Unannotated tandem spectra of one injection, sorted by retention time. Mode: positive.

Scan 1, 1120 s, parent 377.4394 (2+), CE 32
[278.9410 15]
[296.9532 22]
[328.3982 18]
[340.4045 34]
[340.9034 17]
[348.9126 16]
[349.4082 100]
[349.9075 41]
[356.4191 18]
[358.4081 22]

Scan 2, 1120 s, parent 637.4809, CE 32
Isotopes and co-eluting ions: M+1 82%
[59.1068 1]
[70.8264 4]
[337.2641 2]
[637.4804 100]

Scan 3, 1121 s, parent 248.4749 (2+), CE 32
[146.9747 43]
[159.0651 42]
[188.0219 55]
[189.0073 26]
[220.4452 46]
[227.4523 100]
[227.9535 38]
[234.0310 28]
[236.4579 53]
[289.9189 29]

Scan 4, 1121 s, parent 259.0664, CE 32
[167.0197 10]
[185.0297 33]
[197.0304 14]
[201.0252 7]
[201.8634 9]
[215.0403 100]
[218.8680 23]
[219.8759 19]
[227.0465 8]
[245.0509 99]

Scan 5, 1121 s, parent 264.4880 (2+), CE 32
[146.9745 18]
[220.4440 25]
[227.4516 100]
[227.9516 34]
[234.4594 54]
[234.9605 17]
[236.4568 40]
[236.9568 15]
[243.4649 18]
[289.9176 15]

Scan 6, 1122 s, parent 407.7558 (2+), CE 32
[86.0965 48]
[163.0152 13]
[184.0735 40]
[335.1671 23]
[336.1829 20]
[337.1823 51]
[338.1747 19]
[355.1943 19]
[478.3300 100]
[479.3298 19]

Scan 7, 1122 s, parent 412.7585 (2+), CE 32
[86.0963 58]
[184.0735 100]
[301.1406 39]
[321.2114 33]
[335.1660 62]
[339.2239 22]
[396.2757 50]
[462.3340 23]
[490.3663 50]
[504.3410 33]

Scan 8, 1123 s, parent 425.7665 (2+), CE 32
[69.0699 11]
[83.0853 8]
[86.0965 36]
[104.1065 9]
[124.9999 11]
[184.0736 100]
[359.1669 9]
[365.1952 15]
[490.3666 60]
[491.3724 14]

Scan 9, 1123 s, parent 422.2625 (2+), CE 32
[86.0966 38]
[125.0001 15]
[163.0155 16]
[184.0735 52]
[190.0034 10]
[338.1688 9]
[340.1807 55]
[478.3370 9]
[504.3452 100]
[505.3497 21]

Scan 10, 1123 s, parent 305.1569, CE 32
[67.9351 16]
[201.8654 21]
[202.8735 48]
[203.8800 15]
[218.8682 57]
[219.8750 21]
[220.8840 75]
[234.8998 11]
[290.9630 21]
[305.1581 100]

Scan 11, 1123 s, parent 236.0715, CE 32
[51.9404 19]
[83.9299 17]
[106.9639 17]
[107.9616 100]
[108.9597 20]
[125.9719 39]
[174.0061 77]
[175.9971 19]
[176.0225 42]
[207.9683 21]

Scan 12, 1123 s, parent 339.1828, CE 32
[185.0121 26]
[189.0061 50]
[202.8735 94]
[218.8678 53]
[220.8842 89]
[292.9165 26]
[304.9419 68]
[310.9305 100]
[322.9522 90]
[328.9414 36]

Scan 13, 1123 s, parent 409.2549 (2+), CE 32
[86.0964 44]
[124.9990 11]
[163.0166 13]
[184.0735 32]
[327.2148 10]
[340.1796 48]
[377.1829 11]
[478.3279 100]
[479.3302 22]
[504.3521 11]

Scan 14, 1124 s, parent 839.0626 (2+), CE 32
[125.0000 17]
[163.0158 12]
[181.0259 10]
[184.0736 45]
[506.3612 67]
[507.3642 13]
[524.2670 16]
[526.3306 100]
[527.3331 22]
[627.5360 12]

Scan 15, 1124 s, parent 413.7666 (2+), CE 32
[86.0965 52]
[124.9996 16]
[184.0737 88]
[189.0121 20]
[301.1414 41]
[335.1664 16]
[337.1695 18]
[338.1688 16]
[490.3651 100]
[491.3670 17]

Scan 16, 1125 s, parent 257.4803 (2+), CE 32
[125.0271 49]
[140.0692 26]
[180.9618 98]
[194.9775 43]
[196.9566 77]
[202.8878 36]
[210.9722 100]
[218.8813 39]
[219.8803 18]
[224.9885 31]

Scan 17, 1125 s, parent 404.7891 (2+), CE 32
[86.0965 100]
[202.8713 29]
[323.2391 71]
[331.2455 34]
[332.1750 34]
[341.2537 43]
[462.3310 71]
[478.3389 34]
[490.3684 38]
[504.3484 77]

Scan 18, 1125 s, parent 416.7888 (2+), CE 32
[86.0964 22]
[91.0543 7]
[125.0007 7]
[163.0155 10]
[184.0728 11]
[327.2169 100]
[328.2189 18]
[447.2905 6]
[506.3609 60]
[507.3603 13]

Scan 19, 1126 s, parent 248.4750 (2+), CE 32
[146.9744 36]
[147.9894 24]
[159.0649 33]
[188.0220 40]
[220.4447 48]
[227.4514 100]
[227.9522 52]
[234.0291 21]
[236.4581 49]
[289.9166 25]

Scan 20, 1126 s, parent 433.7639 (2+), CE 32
[86.0966 36]
[125.0003 16]
[163.0157 16]
[184.0735 41]
[359.1644 10]
[360.1680 10]
[362.1677 13]
[447.2898 9]
[506.3608 100]
[507.3645 21]

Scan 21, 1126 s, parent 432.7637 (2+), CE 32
[86.0965 37]
[124.9999 13]
[163.0159 16]
[184.0733 10]
[358.1687 29]
[359.1672 72]
[360.1714 11]
[447.2857 10]
[506.3612 100]
[507.3644 20]

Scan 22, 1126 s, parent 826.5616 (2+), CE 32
[125.0001 25]
[163.0157 27]
[184.0736 48]
[502.3293 60]
[504.3452 43]
[506.3610 100]
[507.3643 19]
[524.2650 24]
[526.3306 94]
[527.3324 20]

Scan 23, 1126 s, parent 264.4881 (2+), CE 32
[146.9746 20]
[220.4440 24]
[227.4515 100]
[227.9523 33]
[234.4594 45]
[234.9599 16]
[236.4568 45]
[236.9565 14]
[243.4648 15]
[289.9185 14]

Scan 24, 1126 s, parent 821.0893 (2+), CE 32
[125.0000 6]
[146.9819 12]
[184.0735 100]
[185.0764 8]
[649.5190 6]
[650.5212 5]
[808.5876 6]
[809.5870 6]
[832.5818 7]
[833.5849 7]

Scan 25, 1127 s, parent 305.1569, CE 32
[67.9350 23]
[201.8655 28]
[202.8732 58]
[203.8802 18]
[218.8681 72]
[219.8750 24]
[220.8839 93]
[234.9003 13]
[290.9627 27]
[305.1575 100]

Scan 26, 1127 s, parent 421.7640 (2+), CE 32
[86.0964 45]
[125.0005 14]
[163.0162 18]
[170.9957 14]
[184.0732 28]
[335.1642 17]
[337.1667 24]
[338.1658 32]
[506.3613 100]
[507.3622 24]

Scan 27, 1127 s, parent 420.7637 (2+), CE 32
[86.0965 37]
[124.9999 12]
[163.0158 18]
[333.1515 18]
[334.1691 31]
[335.1669 100]
[336.1709 13]
[502.3322 13]
[506.3612 87]
[507.3636 18]

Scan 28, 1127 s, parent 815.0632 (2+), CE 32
[125.0000 12]
[163.0156 14]
[184.0735 24]
[502.3295 100]
[503.3334 21]
[506.3609 60]
[507.3646 12]
[524.2650 16]
[603.5353 19]
[1127.7906 8]

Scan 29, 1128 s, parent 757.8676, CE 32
[60.0808 2]
[86.0964 10]
[87.0997 1]
[104.1073 1]
[125.0003 7]
[184.0737 100]
[184.1021 2]
[185.0777 6]
[302.7878 2]
[598.8814 2]

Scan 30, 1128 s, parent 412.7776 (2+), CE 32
[86.0964 24]
[125.0003 9]
[163.0155 8]
[184.0737 7]
[319.1947 100]
[320.1991 14]
[337.2041 41]
[361.1823 6]
[506.3621 68]
[507.3630 17]

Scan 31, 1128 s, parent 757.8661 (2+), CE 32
[125.0003 4]
[184.0736 100]
[185.0765 3]
[439.9164 2]
[596.8935 2]
[598.8909 6]
[599.8907 1]
[612.9003 2]
[757.8676 3]
[916.8447 1]

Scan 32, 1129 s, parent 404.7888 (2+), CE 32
[86.0965 28]
[125.0007 11]
[163.0138 13]
[303.2166 75]
[304.2173 17]
[321.2270 99]
[322.2316 18]
[335.2410 13]
[506.3610 100]
[507.3607 17]

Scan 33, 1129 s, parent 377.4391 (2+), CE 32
[278.9448 17]
[296.9537 14]
[340.4023 31]
[340.9049 17]
[347.4098 17]
[348.9105 16]
[349.4084 100]
[349.9104 39]
[356.4155 24]
[358.4108 28]

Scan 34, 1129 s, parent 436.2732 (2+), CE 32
[72.9380 17]
[81.0702 17]
[86.0964 42]
[99.9170 17]
[104.1066 26]
[126.5308 16]
[184.0736 100]
[256.0020 24]
[506.3564 56]
[507.3582 20]

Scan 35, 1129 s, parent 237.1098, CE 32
[71.0494 27]
[73.0470 18]
[106.9435 51]
[108.9593 100]
[148.9737 16]
[150.9891 16]
[191.0203 22]
[207.0678 20]
[222.9542 20]
[223.0634 76]

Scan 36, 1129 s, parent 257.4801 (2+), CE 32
[125.0266 36]
[180.9621 69]
[194.9770 42]
[196.9573 67]
[202.8878 41]
[210.9722 100]
[217.8803 23]
[218.8826 33]
[224.9878 27]
[227.4529 22]

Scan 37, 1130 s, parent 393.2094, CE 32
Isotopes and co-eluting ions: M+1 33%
[84.0469 2]
[86.0955 2]
[328.4081 2]
[349.4097 4]
[393.2094 100]

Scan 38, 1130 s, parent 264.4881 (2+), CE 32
[146.9743 19]
[220.4439 21]
[227.4514 100]
[227.9514 34]
[234.4594 52]
[234.9592 17]
[236.4570 40]
[236.9551 15]
[243.4641 18]
[289.9178 14]

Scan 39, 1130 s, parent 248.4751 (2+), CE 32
[146.9755 36]
[159.0656 43]
[188.0233 42]
[189.0086 24]
[220.4433 49]
[227.4518 100]
[229.4500 27]
[234.0317 23]
[236.4580 38]
[289.9209 33]

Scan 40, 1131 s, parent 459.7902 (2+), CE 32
[86.0964 32]
[89.0597 18]
[170.9950 17]
[184.0738 19]
[337.1655 43]
[338.1655 21]
[506.3614 100]
[507.3624 21]

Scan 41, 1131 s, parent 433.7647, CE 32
[60.0809 3]
[86.0965 19]
[104.1067 3]
[125.0001 8]
[184.0736 100]
[185.0774 4]
[259.0022 5]
[262.2534 10]
[424.7843 15]
[425.2845 6]

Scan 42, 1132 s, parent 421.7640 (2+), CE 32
[86.0965 38]
[125.0000 12]
[163.0155 16]
[184.0737 32]
[335.1634 20]
[336.1678 14]
[337.1682 19]
[338.1662 31]
[506.3619 100]
[507.3655 22]

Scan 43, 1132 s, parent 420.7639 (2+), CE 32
[86.0965 37]
[125.0002 12]
[163.0153 17]
[333.1526 18]
[334.1700 38]
[335.1671 100]
[336.1713 15]
[502.3276 16]
[506.3615 95]
[507.3664 20]

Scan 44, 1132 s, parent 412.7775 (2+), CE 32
[86.0966 32]
[124.9998 10]
[184.0736 13]
[189.0167 11]
[301.1398 32]
[319.1944 100]
[320.1967 12]
[337.2061 30]
[506.3619 61]
[507.3649 11]

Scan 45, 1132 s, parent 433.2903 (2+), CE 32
[86.0964 15]
[125.0002 7]
[184.0736 100]
[256.0037 5]
[262.2529 11]
[359.1679 5]
[423.7861 16]
[424.2909 6]
[424.7833 21]
[506.3642 9]

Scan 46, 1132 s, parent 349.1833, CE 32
[139.0162 2]
[199.8734 1]
[200.8789 6]
[216.8754 5]
[218.8897 6]
[272.9825 6]
[302.9464 7]
[320.9609 9]
[334.9724 1]
[349.1830 100]

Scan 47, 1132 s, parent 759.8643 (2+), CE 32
[125.0000 4]
[184.0735 100]
[185.0767 5]
[439.9133 2]
[596.8927 1]
[598.8908 7]
[599.8921 2]
[757.8595 2]

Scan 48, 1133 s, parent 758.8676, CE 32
[60.0813 1]
[86.0964 10]
[104.1066 1]
[125.0001 7]
[184.0735 100]
[185.0764 1]

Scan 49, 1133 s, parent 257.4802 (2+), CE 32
[125.0269 36]
[180.9612 62]
[194.9775 42]
[196.9570 65]
[202.8872 46]
[210.9719 100]
[217.8784 29]
[218.8821 31]
[219.8798 18]
[224.9885 27]

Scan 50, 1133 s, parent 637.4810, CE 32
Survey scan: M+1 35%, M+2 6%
[95.0849 1]
[268.2997 1]
[313.2721 2]
[325.2140 3]
[381.2385 1]
[637.4805 100]

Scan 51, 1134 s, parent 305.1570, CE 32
[67.9351 18]
[201.8655 22]
[202.8735 49]
[203.8797 15]
[218.8680 59]
[219.8751 21]
[220.8839 74]
[234.8993 11]
[290.9631 20]
[305.1575 100]

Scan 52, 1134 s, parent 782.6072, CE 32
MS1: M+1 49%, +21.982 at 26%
[60.0811 2]
[86.0965 16]
[95.0859 1]
[104.1075 2]
[125.0000 7]
[146.9819 17]
[184.0735 100]
[577.5215 2]
[599.5015 5]
[723.4949 3]

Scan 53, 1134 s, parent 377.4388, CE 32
[278.9438 19]
[296.9538 22]
[321.3772 23]
[328.4015 21]
[340.4041 39]
[340.9033 18]
[349.4093 100]
[349.9087 64]
[358.4144 23]
[358.9124 18]

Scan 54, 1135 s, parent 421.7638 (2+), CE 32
[86.0965 49]
[125.0005 17]
[163.0159 20]
[184.0739 38]
[335.1661 21]
[336.1671 16]
[337.1659 19]
[338.1656 34]
[506.3604 100]
[507.3643 22]

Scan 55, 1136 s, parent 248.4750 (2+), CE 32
[146.9737 32]
[147.9902 26]
[159.0654 47]
[188.0224 52]
[189.0063 24]
[220.4442 46]
[227.4521 100]
[227.9518 36]
[234.0305 33]
[236.4587 39]

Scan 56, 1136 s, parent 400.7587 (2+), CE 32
[86.0967 38]
[184.0735 21]
[185.0107 11]
[189.0057 19]
[311.2939 51]
[337.1765 12]
[338.1862 10]
[340.1817 22]
[462.3342 100]
[463.3342 22]

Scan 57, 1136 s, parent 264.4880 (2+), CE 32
[146.9746 19]
[220.4444 25]
[227.4516 100]
[227.9520 34]
[234.4594 44]
[234.9607 15]
[236.4568 43]
[236.9573 17]
[243.4649 16]
[289.9189 15]

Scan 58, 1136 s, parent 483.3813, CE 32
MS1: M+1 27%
[193.8817 3]
[202.8732 3]
[262.8933 2]
[302.8201 3]
[420.8601 4]
[451.3530 8]
[452.3661 13]
[453.3712 100]
[453.5192 4]
[455.9164 3]

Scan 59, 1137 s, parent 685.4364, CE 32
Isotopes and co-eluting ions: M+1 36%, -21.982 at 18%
[146.9849 1]
[153.1169 1]
[184.0737 2]
[268.7247 1]
[333.6817 1]
[359.3824 1]
[685.4355 100]

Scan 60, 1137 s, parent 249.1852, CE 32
[96.9378 3]
[115.0753 3]
[116.9846 2]
[146.9747 4]
[147.9902 4]
[189.0077 3]
[227.9523 4]
[233.1527 10]
[236.9575 2]
[249.1862 100]

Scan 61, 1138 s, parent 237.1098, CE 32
[71.0493 20]
[76.9331 11]
[94.9439 12]
[106.9437 47]
[108.9593 100]
[122.9748 11]
[191.0192 17]
[209.0339 13]
[222.9548 17]
[223.0634 47]

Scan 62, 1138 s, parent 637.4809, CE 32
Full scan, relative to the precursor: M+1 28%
[57.0705 2]
[81.0699 2]
[95.0850 3]
[180.1923 2]
[302.8045 3]
[325.2175 2]
[335.2615 2]
[637.4815 100]

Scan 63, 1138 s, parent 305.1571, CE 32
[67.9350 18]
[201.8658 24]
[202.8735 58]
[203.8796 16]
[218.8683 58]
[219.8750 19]
[220.8841 70]
[242.9048 12]
[290.9629 22]
[305.1580 100]

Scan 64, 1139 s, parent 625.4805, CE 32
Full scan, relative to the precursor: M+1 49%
[67.0546 3]
[79.0550 2]
[81.0701 5]
[91.0537 3]
[93.0699 2]
[95.0859 4]
[98.0944 2]
[107.0848 3]
[337.2751 3]
[625.4839 100]

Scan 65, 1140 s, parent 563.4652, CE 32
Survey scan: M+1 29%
[62.6028 3]
[62.6111 1]
[140.8531 1]
[563.4656 100]

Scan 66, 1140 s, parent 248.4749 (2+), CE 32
[146.9750 37]
[147.9909 27]
[159.0661 56]
[188.0216 68]
[220.4451 37]
[227.4510 100]
[227.9545 27]
[234.0294 38]
[236.4568 46]
[289.9203 27]

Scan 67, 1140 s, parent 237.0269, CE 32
[71.0494 22]
[106.9437 53]
[108.9594 100]
[148.9725 11]
[150.9912 13]
[191.0193 19]
[205.0029 12]
[209.0341 14]
[222.9545 17]
[223.0635 54]

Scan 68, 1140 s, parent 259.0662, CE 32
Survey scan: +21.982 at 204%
[167.0190 11]
[185.0295 32]
[197.0303 14]
[201.0251 8]
[201.8656 10]
[215.0403 97]
[218.8675 24]
[219.8769 20]
[227.0518 9]
[245.0509 100]

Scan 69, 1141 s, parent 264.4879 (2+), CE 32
[146.9745 20]
[220.4441 23]
[227.4516 100]
[227.9520 30]
[234.4592 46]
[234.9603 12]
[236.4568 43]
[236.9566 14]
[243.4646 20]
[289.9176 14]

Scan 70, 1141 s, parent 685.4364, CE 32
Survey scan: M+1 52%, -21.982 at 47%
[670.4122 1]
[685.4362 100]

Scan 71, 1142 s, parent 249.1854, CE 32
[96.9384 3]
[115.0756 2]
[146.9752 5]
[147.9911 5]
[189.0063 2]
[203.8829 2]
[227.9531 5]
[233.1533 9]
[236.9586 2]
[249.1861 100]

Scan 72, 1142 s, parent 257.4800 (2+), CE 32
[125.0273 40]
[180.9610 77]
[194.9771 38]
[196.9566 77]
[202.8854 38]
[210.9723 100]
[217.8830 30]
[218.8803 31]
[224.9875 33]
[242.9981 22]

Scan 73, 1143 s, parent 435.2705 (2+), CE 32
[86.0964 43]
[125.0000 13]
[163.0156 17]
[184.0733 43]
[211.0276 8]
[364.1812 24]
[447.2865 10]
[506.3608 100]
[507.3621 22]
[528.3455 11]

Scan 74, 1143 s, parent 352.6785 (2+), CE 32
[57.0701 10]
[191.1429 13]
[262.0479 14]
[278.0801 17]
[305.9437 14]
[323.9554 15]
[324.6471 16]
[352.6784 100]
[403.2036 16]
[459.2650 19]

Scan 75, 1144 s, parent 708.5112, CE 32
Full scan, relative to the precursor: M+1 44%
[57.0704 15]
[327.0740 30]
[383.1410 54]
[439.2023 52]
[495.2646 100]
[551.3267 59]
[607.3975 56]
[663.4581 50]
[691.9150 13]
[708.5019 15]

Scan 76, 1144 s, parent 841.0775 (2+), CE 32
[124.9999 13]
[163.0154 13]
[184.0735 33]
[506.3611 62]
[507.3643 12]
[524.2650 16]
[528.3453 100]
[529.3488 24]
[629.5502 18]
[1153.7977 9]

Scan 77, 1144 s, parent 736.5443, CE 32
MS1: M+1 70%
[74.0965 100]
[184.0740 3]
[495.2703 2]
[663.4550 1]

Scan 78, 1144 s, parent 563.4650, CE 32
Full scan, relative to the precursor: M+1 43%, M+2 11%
[57.0701 1]
[69.0698 1]
[71.0856 1]
[85.1012 1]
[95.0852 1]
[97.1008 1]
[140.8549 1]
[285.2428 2]
[313.2755 2]
[563.4659 100]

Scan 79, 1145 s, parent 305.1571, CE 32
[67.9350 17]
[201.8654 20]
[202.8733 47]
[203.8795 14]
[218.8681 58]
[219.8750 22]
[220.8838 74]
[234.8999 11]
[290.9624 21]
[305.1578 100]

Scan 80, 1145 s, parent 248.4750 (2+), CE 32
[146.9750 40]
[147.9913 33]
[159.0661 37]
[188.0234 45]
[189.0072 23]
[220.4436 41]
[227.4521 100]
[227.9520 35]
[236.4574 42]
[289.9169 28]

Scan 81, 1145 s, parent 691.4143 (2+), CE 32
[479.2334 10]
[535.2963 11]
[552.1985 12]
[592.2184 13]
[647.4241 62]
[648.4247 12]
[664.3219 11]
[691.4149 100]
[704.3510 13]
[720.3801 27]

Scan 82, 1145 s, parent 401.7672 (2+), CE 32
[57.0704 17]
[86.0965 53]
[174.9911 16]
[184.0739 43]
[185.0121 16]
[189.0076 27]
[283.2653 24]
[340.1826 20]
[464.3501 100]
[490.3657 66]

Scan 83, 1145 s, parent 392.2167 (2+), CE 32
[57.0702 10]
[147.1174 10]
[278.0780 5]
[294.3144 4]
[352.6788 100]
[353.1787 73]
[359.6881 7]
[377.7420 6]
[403.2038 5]
[459.2692 7]

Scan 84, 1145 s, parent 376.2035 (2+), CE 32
[90.9763 10]
[260.9304 9]
[266.9818 10]
[278.0855 13]
[278.9447 11]
[339.4050 10]
[348.4108 30]
[352.6787 100]
[353.1763 36]
[355.4206 14]

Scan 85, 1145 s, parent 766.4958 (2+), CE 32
[421.0985 7]
[506.3601 10]
[528.3458 8]
[553.1953 17]
[593.2271 15]
[609.2558 17]
[649.2903 14]
[664.3200 10]
[665.3201 100]
[666.3143 9]

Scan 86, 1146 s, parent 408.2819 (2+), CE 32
[57.0701 23]
[86.0966 36]
[184.0731 97]
[352.6770 100]
[353.1791 61]
[359.6910 32]
[360.1902 22]
[398.7751 61]
[399.7827 29]
[478.3253 32]

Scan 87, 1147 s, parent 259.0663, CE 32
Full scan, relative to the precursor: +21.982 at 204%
[167.0195 9]
[185.0296 27]
[197.0299 17]
[201.0254 8]
[201.8663 8]
[215.0403 100]
[218.8679 23]
[219.8756 21]
[227.0469 8]
[245.0509 93]

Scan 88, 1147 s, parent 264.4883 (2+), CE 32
[146.9744 18]
[220.4436 22]
[227.4516 100]
[227.9523 31]
[234.4594 47]
[234.9595 15]
[236.4568 45]
[236.9567 14]
[243.4647 15]
[289.9187 15]

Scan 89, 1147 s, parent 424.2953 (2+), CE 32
[86.0964 14]
[184.0736 100]
[279.1368 11]
[293.1516 15]
[294.1594 9]
[398.7763 20]
[399.2772 35]
[399.7758 38]
[408.7783 10]
[415.7892 8]

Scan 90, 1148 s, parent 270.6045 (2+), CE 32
[110.9567 55]
[198.8814 45]
[199.8904 47]
[200.8947 97]
[214.9131 100]
[216.8906 65]
[218.8889 62]
[224.9500 58]
[228.9398 49]
[242.9611 47]

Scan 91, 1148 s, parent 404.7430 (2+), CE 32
[81.0699 37]
[95.0855 48]
[294.3178 43]
[302.7829 38]
[321.0057 42]
[359.1691 40]
[360.1714 69]
[495.1590 79]
[496.1589 100]
[497.1665 39]

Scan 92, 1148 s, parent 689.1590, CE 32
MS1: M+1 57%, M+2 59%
[73.0470 2]
[91.0566 2]
[184.0741 3]
[302.7520 2]
[302.8196 3]
[353.2434 3]
[361.0343 2]
[387.2894 2]
[409.2735 2]
[689.1566 100]

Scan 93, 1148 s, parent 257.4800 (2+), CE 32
[125.0261 33]
[180.9610 60]
[194.9781 39]
[196.9572 64]
[202.8864 43]
[210.9723 100]
[217.8843 26]
[218.8836 34]
[224.9890 25]
[227.4533 20]

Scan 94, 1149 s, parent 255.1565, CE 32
[76.9331 32]
[84.9601 27]
[87.0808 100]
[196.9567 22]
[199.8940 16]
[200.8962 21]
[212.8818 42]
[216.8894 19]
[223.0940 24]
[241.0383 33]

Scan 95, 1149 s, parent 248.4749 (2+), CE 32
[146.9750 36]
[147.9902 24]
[159.0664 33]
[188.0223 54]
[220.4449 48]
[227.4520 100]
[227.9516 39]
[234.0305 24]
[236.4570 44]
[289.9168 29]

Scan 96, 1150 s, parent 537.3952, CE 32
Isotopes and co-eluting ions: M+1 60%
[59.7064 3]
[59.7137 1]
[369.2064 1]
[537.3956 100]

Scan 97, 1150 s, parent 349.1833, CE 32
[139.0155 2]
[199.8717 1]
[200.8789 8]
[216.8745 5]
[218.8909 6]
[228.8730 1]
[272.9838 7]
[302.9461 6]
[320.9599 10]
[349.1826 100]

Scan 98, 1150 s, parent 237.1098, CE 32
[71.0494 20]
[94.9437 11]
[106.9436 47]
[108.9594 100]
[126.9694 11]
[150.9905 11]
[191.0229 13]
[209.0324 13]
[222.9542 18]
[223.0635 50]

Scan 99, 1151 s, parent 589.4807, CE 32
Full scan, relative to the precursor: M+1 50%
[589.0424 1]
[589.4813 100]
[589.8202 1]
[589.9253 1]

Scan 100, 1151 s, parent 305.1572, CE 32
[67.9350 20]
[201.8658 24]
[202.8735 55]
[203.8794 16]
[218.8681 60]
[219.8747 21]
[220.8840 81]
[234.9002 14]
[290.9627 24]
[305.1578 100]

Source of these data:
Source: Homo sapiens
Instrument: Thermo Q Exactive HF-X Orbitrap
Preparation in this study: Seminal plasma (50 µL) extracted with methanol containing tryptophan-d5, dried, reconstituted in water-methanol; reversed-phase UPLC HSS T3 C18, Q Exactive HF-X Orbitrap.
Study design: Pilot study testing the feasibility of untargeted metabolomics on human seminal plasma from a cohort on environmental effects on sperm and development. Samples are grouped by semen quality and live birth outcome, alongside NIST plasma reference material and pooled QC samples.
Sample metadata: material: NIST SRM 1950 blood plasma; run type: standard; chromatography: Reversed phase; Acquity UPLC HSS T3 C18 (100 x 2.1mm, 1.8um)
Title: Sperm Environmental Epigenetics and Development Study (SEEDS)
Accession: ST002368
